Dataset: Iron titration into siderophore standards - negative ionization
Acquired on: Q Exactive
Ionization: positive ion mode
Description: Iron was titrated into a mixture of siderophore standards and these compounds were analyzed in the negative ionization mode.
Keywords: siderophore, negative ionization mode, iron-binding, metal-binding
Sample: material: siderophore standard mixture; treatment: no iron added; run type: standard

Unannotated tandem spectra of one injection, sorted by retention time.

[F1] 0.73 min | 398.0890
398.0883:100 301.0352:18 199.0172:13 312.3074:9 283.0258:6 313.0354:6 157.9901:6 216.0209:5 312.2579:5 312.3394:5 333.0247:5 185.0013:4 78.0778:4 210.0096:4 327.0519:4 78.0723:4 166.9902:4 184.0298:4 241.0137:4 201.0320:3 248.0113:3 112.0766:3 228.0211:3 78.0821:3 111.0535:3 270.0120:3 131.9744:3 78.0671:3

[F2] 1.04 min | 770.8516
226.9516:100 158.9642:50 90.9772:39 362.9264:23 430.9136:12 294.9385:4

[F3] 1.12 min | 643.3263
643.3250:100 543.3068:23 508.2714:11 525.2977:9 443.2102:7 525.2183:6 442.2081:4 426.1854:4 625.3181:3 604.1550:3 321.9285:3 80.8887:2

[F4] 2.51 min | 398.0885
398.0883:100 199.0170:16 301.0352:12 312.3398:10 312.3719:7 283.0240:7 333.0246:6 312.2956:6 157.9901:5 78.0812:5 313.0341:5 78.0903:5 185.0009:5 78.0758:4 241.0134:4 210.0091:4 78.0863:4 252.0417:4 166.9897:4 131.9741:4 356.0803:3 184.0057:3 90.9482:3 363.1455:3 182.0135:3 216.0184:3 108.0882:3

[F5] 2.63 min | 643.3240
643.3246:100 543.3088:31 525.2948:12 508.2688:12 312.3807:6 78.0963:5 312.3494:5 526.5149:4 255.7151:4 117.0547:4 468.4840:4

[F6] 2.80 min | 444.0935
398.0885:100 199.0161:12 301.0363:10 403.0929:5 241.0153:5 309.0417:4 313.0360:4

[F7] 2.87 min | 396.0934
396.0932:100 299.0402:17 197.0209:12 183.0053:4 155.9949:4 311.0403:4 208.0137:4 331.0301:4 180.0183:3 336.0746:3 281.0282:3 264.0270:3 264.0643:3 179.0111:3 313.0164:3 308.7245:3 241.8826:3 195.0057:3 96.1096:2 250.0481:2 172.1698:2

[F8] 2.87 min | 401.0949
401.0956:100 383.1236:60 281.0922:17 341.1132:15 323.1033:15 140.9960:11 198.0172:11 225.0178:11 312.3535:10 226.0497:10 181.0275:8 201.0177:8 323.0682:8 78.0930:7 78.0895:6 171.0072:6 328.0819:6 159.0064:6 324.0847:6 312.3820:5 226.0147:5 131.9955:5 130.9008:4 98.9758:4 280.0549:4

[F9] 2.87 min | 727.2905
383.1239:100 401.1353:22 341.1130:19 281.0927:18 727.2935:12 323.1029:11 299.1042:7 298.0719:5 226.0506:5 181.0288:5 312.3883:4

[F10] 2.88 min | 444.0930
398.0885:100 199.0166:13 301.0355:12 283.0252:5 313.0363:5 210.0096:4 403.0925:4 241.0150:4

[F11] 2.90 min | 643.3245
643.3239:100 543.3091:33 508.2691:13 525.2972:10 443.2091:8 525.2173:7 425.1973:6 426.1831:6 312.3815:6 312.3530:5 78.0893:5 408.1700:4 78.0855:3 418.4012:3

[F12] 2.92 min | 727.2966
383.1241:100 401.1345:20 341.1140:20 281.0918:14 323.1034:13 727.2924:9 299.1030:8 181.0285:5 226.0500:5 280.0606:5 298.0711:4

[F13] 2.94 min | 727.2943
383.1238:100 341.1134:22 281.0912:21 401.1350:20 323.1016:16 727.2893:13 299.1045:8 280.0612:7 98.9760:6 181.0286:6 298.0724:4 226.0507:4 305.0908:4 263.0826:4

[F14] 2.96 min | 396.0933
396.0933:100 299.0416:14 197.0209:14 281.0307:8 312.3694:6 312.3392:6 311.0408:6 208.0133:5 289.0350:4 155.9944:4 331.0283:4 264.0640:4 221.0260:3 112.0761:3 223.0020:3 78.0896:3 354.0806:3 274.3034:3 164.9945:3 264.0281:3 183.0051:3 78.0935:3 270.1998:3 129.9790:3 274.0878:3 88.9528:3 180.0178:3 186.0416:3

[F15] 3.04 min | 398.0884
398.0886:100 199.0166:18 301.0357:16 283.0250:7 157.9899:6 185.0008:5 313.0353:5 224.9962:4 182.0137:4 166.9902:4 309.0404:4 241.0129:4 333.0257:4 291.0294:4 112.0763:4 216.0192:4 210.0124:3 337.0598:3 266.0588:3 201.0322:2 228.0216:2 252.0430:2 265.0135:2 269.0435:2 315.0150:2 266.0215:2 224.0123:2 143.9746:2

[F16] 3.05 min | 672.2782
672.2778:100 312.3455:14 572.2620:11 312.3133:10 312.3811:9 312.2593:8 257.0592:7 78.0881:7 78.0838:7 462.0431:6 237.0322:6 160.1419:5 211.0550:5 348.7349:5 426.1527:4 548.3409:4 272.0715:4

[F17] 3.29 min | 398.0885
398.0884:100 199.0168:18 301.0356:14 333.0247:6 185.0011:5 313.0354:5 157.9903:5 182.0139:5 283.0256:5 241.0152:4 228.0192:4 166.9908:3 291.0299:3 312.3022:3 210.0095:3 309.0394:3 266.0590:3 216.0196:3 78.0771:3 265.0147:3 227.0486:2 112.0759:2 269.0439:2 315.0149:2 117.9591:2 197.0009:2 356.0754:2 214.0025:2

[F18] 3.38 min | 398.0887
398.0885:100 199.0166:16 301.0353:13 283.0251:7 185.0005:5 157.9899:5 241.0146:4 166.9901:4 309.0415:4 313.0352:3 333.0250:3 112.0760:3 182.0138:3 78.1061:3 224.9971:3 216.0191:2 312.3833:2 266.0576:2 265.0153:2 291.0298:2 210.0101:2 266.0831:2 255.0307:2 78.0962:2 228.0208:2 214.0041:2 250.0274:2 156.9818:2

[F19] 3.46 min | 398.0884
398.0887:100 301.0368:17 199.0160:16 157.9902:7 333.0255:6 166.9900:6 266.0829:5 210.0099:5 313.0365:5 241.0144:5 283.0237:4 309.0430:4 112.0762:4 78.1091:4 78.1047:4 185.0002:4 337.0599:4 291.0301:4 197.0012:3 200.0016:3 78.1130:3 265.0139:3 255.0307:3 265.0800:3 266.0575:3 224.9969:3 216.0201:3 327.0512:2

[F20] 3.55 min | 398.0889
398.0883:100 199.0161:14 301.0352:12 283.0247:6 166.9904:6 313.0355:4 78.1114:4 266.0831:4 333.0270:4 210.0103:4 241.0147:4 182.0138:3 309.0411:3 224.9947:3 157.9905:2 78.1066:2 175.0165:2 78.0929:2 337.0581:2 78.1013:2 211.1609:2 201.0310:2 228.0194:2 191.9830:2 94.9552:2 225.9683:2 217.7883:2 254.0247:2

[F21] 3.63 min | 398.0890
398.0885:100 199.0163:16 301.0353:14 266.0831:7 210.0088:6 78.1101:6 333.0269:5 312.3627:5 131.9746:5 78.1052:5 309.0397:5 78.1140:4 157.9902:4 313.0351:4 265.0803:4 78.0994:4 291.0319:4 283.0267:4 201.0323:4 241.0137:4 266.0582:4 166.9901:3 182.0142:3 224.9945:3 270.0165:3 238.9784:3 358.1188:3 271.0341:3

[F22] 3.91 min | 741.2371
741.2387:100 569.1512:37 398.0873:34 370.0907:18 455.1077:13 201.0329:13 199.0169:13 541.1580:12 112.0762:9 410.0884:8 268.0381:8 554.7571:6 238.0289:6 265.0760:6

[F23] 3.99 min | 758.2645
741.2382:100 569.1499:21 398.0868:13 322.8940:9 370.0952:7 669.8952:7 513.3127:6 127.9857:6

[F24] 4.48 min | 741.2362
741.2377:100 398.0883:30 569.1558:28 370.0945:14 455.1108:12 201.0323:11 541.1576:9 713.2491:8 199.0172:7 512.1328:7 112.0768:7 738.6387:7 397.0691:6 168.1023:6 342.0334:6 100.1077:5 182.9450:5 220.1828:4

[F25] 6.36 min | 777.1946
597.1514:100 641.1786:55 540.1309:49 777.1931:42 462.1442:25 405.1233:25 379.1069:23 461.1326:18 378.0987:12 444.1046:12 733.1631:10 623.1654:9 460.1264:9 488.1633:6 388.0963:6 377.0923:6 514.1227:5 522.1224:5 312.3310:5 431.0983:5 321.0775:5 609.9434:4 643.4346:4 322.0872:4

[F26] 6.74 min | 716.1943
252.0866:100 224.0553:81 137.0234:37 206.0449:22 196.0604:20 178.0500:16 185.0922:7 242.0659:5 475.1353:5

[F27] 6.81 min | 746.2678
746.2654:100 474.2329:98 610.2487:75 430.2063:60 373.1850:9 518.7285:5 208.9499:5 210.7896:5 174.0174:5 566.2213:5 113.0722:5 200.0688:4

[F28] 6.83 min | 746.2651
474.2321:100 746.2659:72 610.2495:60 430.2061:39 373.1832:9 610.1592:6 338.2175:4 566.2164:4

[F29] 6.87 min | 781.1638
562.1120:100 645.1486:71 781.1653:42 590.1065:17 544.1011:16 630.1229:12 563.1179:9 404.9901:8 348.9424:6 561.0945:5 344.0706:4 150.0367:4 140.0293:4 91.9522:4

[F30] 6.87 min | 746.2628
474.2327:100 746.2651:99 610.2482:71 430.2057:60 373.1851:18 566.2233:6 236.7881:5 312.3614:4 88.0503:4
